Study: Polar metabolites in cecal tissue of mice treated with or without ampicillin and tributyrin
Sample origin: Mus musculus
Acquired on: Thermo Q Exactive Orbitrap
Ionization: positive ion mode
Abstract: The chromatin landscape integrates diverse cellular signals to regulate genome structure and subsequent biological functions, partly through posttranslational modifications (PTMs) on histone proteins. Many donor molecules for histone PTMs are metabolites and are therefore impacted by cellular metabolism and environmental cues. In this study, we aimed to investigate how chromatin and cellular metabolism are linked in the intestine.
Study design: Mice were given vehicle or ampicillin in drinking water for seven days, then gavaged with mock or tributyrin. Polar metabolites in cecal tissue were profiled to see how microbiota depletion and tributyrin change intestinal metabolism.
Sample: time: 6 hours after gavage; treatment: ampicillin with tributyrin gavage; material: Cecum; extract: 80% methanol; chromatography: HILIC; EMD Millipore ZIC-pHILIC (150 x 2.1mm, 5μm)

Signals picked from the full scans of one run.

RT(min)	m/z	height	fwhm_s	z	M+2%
2.86	518.323	1.5e6	9	1	-
2.86	510.392	1.5e6	9	-	-
2.86	504.308	1.2e6	7	1	-
2.86	548.371	1.1e6	11	1	-
2.86	444.369	1.1e6	5	-	-
2.86	442.352	9.1e5	7	1	-
2.86	550.278	8.9e5	9	1	-
2.88	151.096	3.5e7	7	1	1
2.88	168.123	9.6e6	7	1	1
2.88	350.117	7.6e6	7	1	4
2.88	89.060	3.7e6	9	1	-
2.88	130.086	1.6e6	11	1	-
2.88	344.280	1.1e6	7	1	-
2.89	482.324	1.4e7	9	1	5
2.89	454.292	6.3e6	9	1	5
2.89	466.329	4.8e6	9	1	-
2.89	528.310	3.3e6	9	1	-
2.89	533.325	3.1e6	9	1	-
2.89	464.314	2.9e6	9	1	-
2.89	563.265	1.9e6	9	1	-
2.89	540.366	1.8e6	9	1	-
2.89	480.278	1.8e6	9	1	-
2.89	526.313	1.8e6	9	1	-
2.89	512.335	1.6e6	7	1	-
2.89	452.277	1.5e6	9	1	-
2.89	516.298	1.5e6	7	1	-
2.89	498.288	1.2e6	9	1	-
2.89	468.346	9.8e5	9	1	-
2.89	554.325	9.7e5	7	1	-
2.89	440.314	9.6e5	9	-	-
2.89	456.332	9.4e5	7	1	-
2.89	797.467	9.4e5	9	1	-
2.91	260.186	3.6e6	7	1	-
2.92	556.297	3.7e6	9	1	-
2.92	546.322	1.2e6	7	1	-
2.92	608.464	1.1e6	21	1	-
2.98	813.682	2.6e6	40	1	13
2.98	702.540	9.1e5	56	-	-
3.03	104.070	2.8e6	33	1	-
3.03	171.113	1.8e6	24	1	-
3.06	212.095	2.3e6	26	1	5
3.06	88.076	1.4e6	100	-	-
3.06	134.081	9.5e5	34	-	-
3.31	123.055	2.4e7	73	1	-
3.61	167.093	1.8e6	84	-	-
3.64	271.060	4.0e6	18	1	1
4.07	627.534	3.8e6	33	1	-
4.13	625.519	1.0e6	33	1	-
4.16	104.107	1.3e6	183	-	-
4.16	272.131	1.2e6	20	1	-
4.16	153.066	9.1e5	84	1	-
4.20	599.503	1.7e6	33	1	-
4.20	601.519	9.0e5	35	-	-
4.25	255.065	4.9e6	20	1	1
4.26	603.534	1.4e6	35	1	-
4.31	184.060	1.1e6	11	1	-
4.38	575.503	2.0e6	31	-	-
4.38	837.546	1.5e6	37	1	-
4.38	577.519	1.1e6	37	-	-
4.38	852.558	9.7e5	31	1	-
4.44	836.542	2.4e6	35	-	-
4.47	812.543	1.7e6	35	1	-
4.53	382.143	9.0e5	24	-	-
4.68	426.358	9.5e5	20	1	-
4.74	568.339	1.0e6	14	1	-
4.77	400.342	3.2e6	13	1	3
4.77	524.371	7.2e7	13	1	5
4.77	544.339	4.4e6	11	1	-
4.77	546.355	9.9e5	13	1	-
4.80	236.095	1.9e6	7	1	4
4.80	372.311	1.6e6	9	1	4
4.80	520.339	2.3e7	11	1	-
4.80	522.355	1.9e7	11	1	-
4.80	510.355	3.7e6	11	1	6
4.80	480.344	1.8e6	11	1	-
4.80	518.323	1.1e6	9	1	-
4.80	542.324	1.0e6	11	1	-
4.83	123.055	3.2e7	9	1	-
4.83	350.117	1.4e7	9	1	4
4.83	496.339	2.2e8	9	1	5
4.83	502.292	3.0e7	9	1	-
4.83	480.308	2.0e7	9	1	-
4.83	526.292	9.9e6	9	1	-
4.83	500.277	6.8e6	9	1	-
4.83	494.324	4.2e6	11	1	-
4.83	468.308	3.8e6	9	1	4
4.83	464.313	3.5e6	9	1	-
4.83	482.360	3.0e6	9	1	-
4.83	530.324	2.0e6	11	1	-
4.83	528.310	2.0e6	7	1	-
4.83	699.225	1.7e6	7	1	-
4.83	508.376	1.0e6	9	1	-
4.83	504.308	9.9e5	9	1	-
4.83	550.277	9.3e5	7	1	-
4.86	438.298	4.4e6	7	1	-
4.86	241.203	2.2e6	13	2	-
4.86	482.324	1.2e7	9	1	4
4.86	478.293	8.6e6	9	1	-
4.86	454.292	8.1e6	7	1	5
4.86	466.329	5.1e6	9	1	-
4.86	533.325	3.3e6	9	1	-
4.86	480.279	2.3e6	11	1	-
4.86	452.277	2.0e6	7	1	-
4.86	512.335	1.8e6	9	1	-
4.86	540.366	1.6e6	9	1	-
4.86	516.299	1.6e6	9	1	-
4.86	498.288	1.4e6	11	1	-
4.86	440.314	1.4e6	9	1	-
4.89	298.097	7.8e6	9	1	5
4.89	153.066	5.4e6	14	1	1
4.89	118.086	2.5e6	11	1	-
4.89	563.265	2.2e6	18	1	9
4.89	788.543	2.0e6	14	1	-
4.92	192.069	2.0e6	11	1	5
4.92	125.071	9.1e5	9	1	-
4.92	790.558	4.6e6	14	1	12
5.10	134.081	1.3e6	15	1	-
5.28	150.112	2.3e6	20	1	-
5.50	351.017	2.3e6	13	1	4
5.53	350.117	8.2e6	24	1	4
5.53	160.043	1.5e6	24	1	4
5.59	526.314	9.1e5	29	1	-
5.68	324.138	1.1e6	24	1	5
5.78	533.325	4.3e6	20	1	4
5.78	480.278	1.7e6	24	1	4
5.80	192.069	6.8e6	22	1	4
5.81	516.299	1.9e6	22	1	4
5.81	498.288	1.3e6	20	1	3
5.81	462.267	1.1e6	20	1	4
5.83	335.022	1.7e6	16	1	4
5.98	113.034	1.9e6	15	1	-
5.98	162.058	9.7e5	20	1	-
6.07	260.186	3.2e6	19	1	1
6.14	241.204	2.8e6	19	2	-
6.14	86.096	1.3e6	233	1	-
6.17	150.112	3.3e7	9	1	1
6.46	797.467	9.9e5	37	1	-
6.70	532.294	1.1e6	26	1	-
6.73	246.170	5.2e6	19	1	1
6.73	239.139	1.2e6	140	1	-
6.76	283.104	1.6e6	19	1	-
6.77	528.310	1.8e6	26	1	-
6.77	546.321	8.9e5	28	1	-
6.82	151.061	2.5e6	19	1	-
6.85	230.102	1.6e6	32	1	-
6.88	160.133	3.3e6	19	1	-
6.95	139.050	1.1e6	19	-	-
6.98	115.086	1.4e6	15	1	-
6.98	556.298	2.9e6	47	1	-
7.07	312.130	1.8e6	17	1	-
7.17	148.043	1.6e6	19	-	-
7.23	136.062	9.6e6	17	1	1
7.23	479.192	8.9e5	17	1	3
7.26	268.104	6.5e7	17	1	1
7.26	269.101	9.0e5	17	-	-
7.29	232.154	1.6e8	19	1	1
7.29	88.076	2.6e6	70	1	-
7.29	85.028	1.4e6	15	-	-
7.30	489.213	1.8e6	15	1	3
7.42	139.050	1.9e6	24	1	-
7.42	104.107	1.2e6	13	-	-
7.45	227.125	1.5e7	13	1	-
7.48	114.066	1.9e8	19	1	-
7.48	115.063	2.2e6	19	-	-
7.60	335.174	8.3e6	9	1	4
7.61	519.113	1.1e7	17	1	6
7.70	222.116	3.5e7	15	1	5
7.70	443.224	9.5e6	11	1	8
7.70	664.333	1.5e6	11	1	15
7.70	686.314	9.3e5	13	1	14
7.73	325.179	1.2e6	17	1	4
7.73	194.085	9.2e5	21	1	5
7.73	533.129	1.3e6	15	1	7
7.76	126.066	1.1e6	15	1	-
7.79	146.027	1.3e6	15	1	5
7.82	166.072	3.2e6	13	1	-
7.89	158.118	4.9e6	19	1	-
7.92	174.149	1.3e6	19	1	-
7.95	130.159	1.6e6	31	1	-
8.08	61.040	4.6e7	25	1	-
8.08	121.072	1.9e6	23	1	-
8.11	218.139	1.5e7	17	1	1
8.21	229.155	7.2e6	23	1	1
8.30	166.123	1.9e6	17	1	-
8.37	137.046	2.4e8	17	1	-
8.37	273.084	5.0e6	15	1	-
8.37	175.002	3.8e6	17	1	8
8.37	138.043	3.4e6	17	1	-
8.37	295.066	1.1e6	15	1	-
8.40	159.028	4.0e6	21	1	-
8.40	240.109	2.3e6	23	1	-
8.50	503.119	8.8e6	17	1	6
8.52	298.115	1.9e6	17	1	-
8.55	144.102	1.9e7	19	1	-
8.58	76.076	4.4e6	19	-	-
8.65	239.139	9.1e5	51	-	-
8.71	140.071	1.7e6	17	1	-
8.75	461.108	1.4e6	17	1	5
8.81	228.098	2.0e6	15	1	-
8.81	455.189	9.3e5	11	1	4
8.84	112.050	1.0e7	15	1	-
8.84	171.113	3.3e6	212	-	-
8.84	86.060	1.0e6	55	1	-
8.87	184.064	4.7e6	19	1	4
8.87	190.107	1.6e6	65	-	-
8.88	447.093	1.0e6	19	1	4
8.93	134.027	4.2e6	17	1	4
8.97	262.165	1.7e6	17	1	-
8.97	104.107	1.1e6	25	-	-
9.00	102.128	1.1e7	15	1	-
9.00	241.155	1.6e6	82	-	-
9.00	194.085	1.6e6	55	-	-
9.00	114.066	1.4e6	10	-	-
9.03	216.098	1.6e6	15	1	-
9.09	112.050	1.2e6	8	-	-
9.12	166.086	1.1e8	17	1	-
9.12	120.081	2.0e7	17	1	-
9.12	176.113	8.9e6	19	-	-
9.12	129.105	1.3e6	17	-	-
9.13	565.177	1.1e6	25	1	6
9.15	58.065	3.6e6	11	-	-
9.19	85.028	4.4e6	17	-	-
9.19	72.975	2.0e6	13	-	-
9.19	119.083	1.3e6	21	-	-
9.22	204.123	5.2e8	17	1	1
9.22	235.165	4.2e6	13	1	-
9.22	321.202	2.3e6	13	1	-
9.25	118.086	3.6e8	19	1	-
9.25	59.073	1.8e6	17	-	-
9.31	146.117	1.2e8	15	1	-
9.31	87.044	5.1e6	15	1	-
9.31	72.976	1.2e6	11	-	-
9.34	220.118	1.4e7	19	-	-
9.44	132.102	2.2e8	17	1	-
9.44	221.121	1.3e6	21	-	-
9.44	727.350	1.5e6	13	1	13
9.47	130.086	1.9e6	28	1	-
9.50	90.091	1.4e6	24	-	-
9.50	613.282	3.9e6	19	1	9
9.54	493.281	5.5e6	28	1	5
9.59	122.096	1.6e7	13	1	-
9.62	137.046	5.2e7	17	1	-
9.62	269.088	1.9e7	17	1	1
9.62	144.618	2.3e6	17	-	-
9.62	114.066	1.2e6	41	-	-
9.63	537.169	3.4e6	17	1	5
9.65	86.060	1.1e6	41	-	-
9.69	559.151	1.3e6	17	1	5
9.72	268.104	1.0e6	21	-	-
9.72	167.093	9.1e5	146	1	-
9.75	248.149	1.8e7	19	1	1
9.75	152.057	1.8e6	17	1	-
9.75	307.044	9.8e5	24	1	10
9.81	176.128	1.0e6	21	-	-
9.84	132.102	2.3e8	19	1	-
9.84	86.096	7.4e7	19	1	-
9.84	138.055	1.5e7	21	1	-
9.84	139.119	1.3e7	19	-	-
9.84	92.110	3.4e6	19	-	-
9.84	69.070	1.4e6	13	1	-
9.84	289.139	1.3e6	17	1	-
9.97	222.097	1.7e6	49	1	-
9.97	174.112	1.0e6	19	1	-
10.06	130.050	1.2e6	19	1	-
10.09	162.076	1.8e7	17	1	1
10.09	224.113	1.8e6	21	1	-
10.09	116.070	1.6e6	21	1	-
10.09	141.066	1.3e6	21	1	-
10.13	173.128	5.0e6	23	1	-
10.13	160.133	1.4e6	13	1	-
10.13	208.064	1.1e6	21	1	6
10.19	162.112	1.9e6	17	1	-
10.22	204.087	2.5e6	59	1	-
10.22	236.149	1.7e6	17	1	-
10.22	86.060	1.2e6	55	-	-
10.22	114.055	1.2e6	21	1	-
10.22	129.138	9.7e5	32	-	-
10.22	132.065	9.3e5	19	1	-
10.25	88.112	2.2e6	15	1	-
10.29	487.179	4.2e6	13	1	4
10.35	112.050	6.7e6	17	1	-
10.35	244.093	6.1e6	19	1	-
10.35	294.155	6.0e6	30	1	-
10.38	178.134	7.1e6	15	1	-
10.41	108.081	3.3e6	13	1	-
10.41	471.137	2.0e6	23	1	7
10.47	189.123	1.1e7	17	1	1
10.47	201.052	2.7e6	21	-	-
10.53	150.058	1.4e8	19	1	4
10.53	133.032	1.7e7	19	1	4
10.53	104.070	1.7e7	59	1	-
10.53	104.053	1.3e7	19	1	4
10.53	156.072	1.1e7	17	-	-
10.53	282.120	4.4e6	17	1	2
10.53	102.055	1.5e6	19	1	-
10.53	138.049	1.2e6	17	-	-
10.53	56.050	1.2e6	8	-	-
10.53	109.063	9.9e5	17	-	-
10.53	151.058	9.4e5	17	-	-
10.57	205.097	2.7e7	15	1	1
10.57	188.071	9.6e6	15	1	-
10.57	166.072	1.3e6	17	1	3
10.66	148.133	2.8e6	11	1	-
10.69	115.123	1.3e6	25	1	-
10.72	212.095	1.7e7	96	1	4
10.72	198.124	1.5e7	17	1	-
10.76	130.086	1.9e7	15	1	-
10.79	234.077	1.2e6	31	-	-
10.82	74.096	3.8e6	13	1	-
10.82	148.097	2.4e6	15	1	-
10.85	88.076	1.9e6	46	-	-
10.85	250.051	1.5e6	34	-	-
10.95	100.112	3.4e6	21	1	-
10.95	160.097	2.8e6	15	1	-
10.95	87.092	1.2e6	10	-	-
10.95	59.061	1.0e6	63	-	-
10.98	118.086	6.9e7	27	1	-
10.98	122.084	1.4e7	11	-	-
10.98	72.081	1.1e7	27	1	-
10.98	124.100	1.7e6	29	-	-
10.98	143.118	1.4e6	10	-	-
10.98	157.097	1.2e6	13	-	-
10.98	131.081	1.0e6	11	-	-
11.01	116.070	3.8e8	25	1	-
11.01	70.065	1.3e7	25	1	-
11.01	117.067	1.3e6	25	-	-
11.04	58.065	3.5e6	8	-	-
11.11	105.104	7.7e6	15	-	-
11.11	207.207	4.7e6	10	1	-
11.11	72.976	4.0e6	11	-	-
11.11	104.072	1.7e6	10	-	-
11.11	59.073	1.5e6	13	-	-
11.14	104.107	2.0e9	15	1	-
11.14	105.110	1.1e8	15	1	-
11.23	265.112	1.7e6	13	-	-
11.27	60.081	2.4e7	10	1	-
11.27	86.096	1.7e6	13	-	-
11.27	72.977	1.7e6	6	-	-
11.27	203.139	1.5e6	11	-	-
11.30	229.155	1.4e6	15	1	-
11.33	158.092	1.7e6	13	-	-
11.33	322.055	1.1e6	17	-	-
11.33	126.102	9.8e5	12	-	-
11.36	234.077	2.2e6	42	1	5
11.36	250.051	2.2e6	60	-	-
11.36	284.099	2.1e6	15	1	-
11.36	312.111	1.7e6	15	1	-
11.36	277.089	1.4e6	15	1	-
11.36	107.052	1.4e6	10	-	-
11.36	186.087	1.3e6	12	-	-
11.36	152.057	1.1e6	13	-	-
11.39	170.092	1.4e7	17	1	-
11.39	212.095	1.3e7	19	-	-
11.43	267.134	4.9e6	17	1	2
11.43	143.081	2.7e6	13	1	-
11.43	90.091	2.5e6	12	1	-
11.43	171.113	2.5e6	25	1	-
11.43	198.087	2.4e6	13	1	-
11.43	86.060	1.3e6	17	-	-
11.46	146.081	4.8e6	13	1	-
11.46	219.097	2.8e6	15	1	-
11.49	187.108	3.1e6	15	1	-
11.52	254.161	1.1e6	17	1	-
11.59	106.086	7.6e6	13	1	-
11.62	162.112	3.6e8	17	1	1
11.62	160.133	7.3e7	17	1	-
11.62	137.071	2.6e6	10	1	-
11.65	163.110	1.4e6	17	-	-
11.65	72.977	1.0e6	11	-	-
11.68	59.060	2.2e7	11	1	-
11.71	146.117	2.0e7	15	1	-
11.71	134.081	1.3e6	33	1	-
11.71	151.035	1.0e6	23	-	-
11.75	280.139	3.0e6	29	1	-
11.75	189.123	2.5e6	17	-	-
11.78	122.081	1.4e7	13	1	-
11.84	190.107	3.3e6	17	1	-
11.84	189.087	1.7e6	19	-	-
11.84	132.102	1.3e6	75	-	-
11.97	167.048	2.6e6	17	1	5
12.00	224.113	5.5e6	17	1	1
12.00	206.102	8.9e5	17	1	-
12.00	213.098	8.6e5	33	1	-
12.03	86.060	1.3e6	33	-	-
12.07	118.086	2.6e7	19	1	-
12.07	205.068	8.8e6	17	1	1
12.07	100.076	1.8e6	19	1	-
12.13	182.081	2.9e7	13	1	1
12.13	104.070	1.5e7	70	1	-
12.13	165.055	3.1e6	13	1	-
12.13	192.108	2.4e6	13	-	-
12.13	136.076	2.1e6	13	-	-
12.16	368.127	4.9e6	21	1	4
12.16	103.086	1.2e6	10	-	-
12.16	258.108	9.7e5	13	1	-
12.19	137.071	4.0e7	10	1	-
12.19	256.081	3.0e6	17	1	-
12.19	277.089	2.4e6	17	1	-
12.19	130.097	2.0e6	10	1	-
12.19	124.039	9.7e5	19	1	-
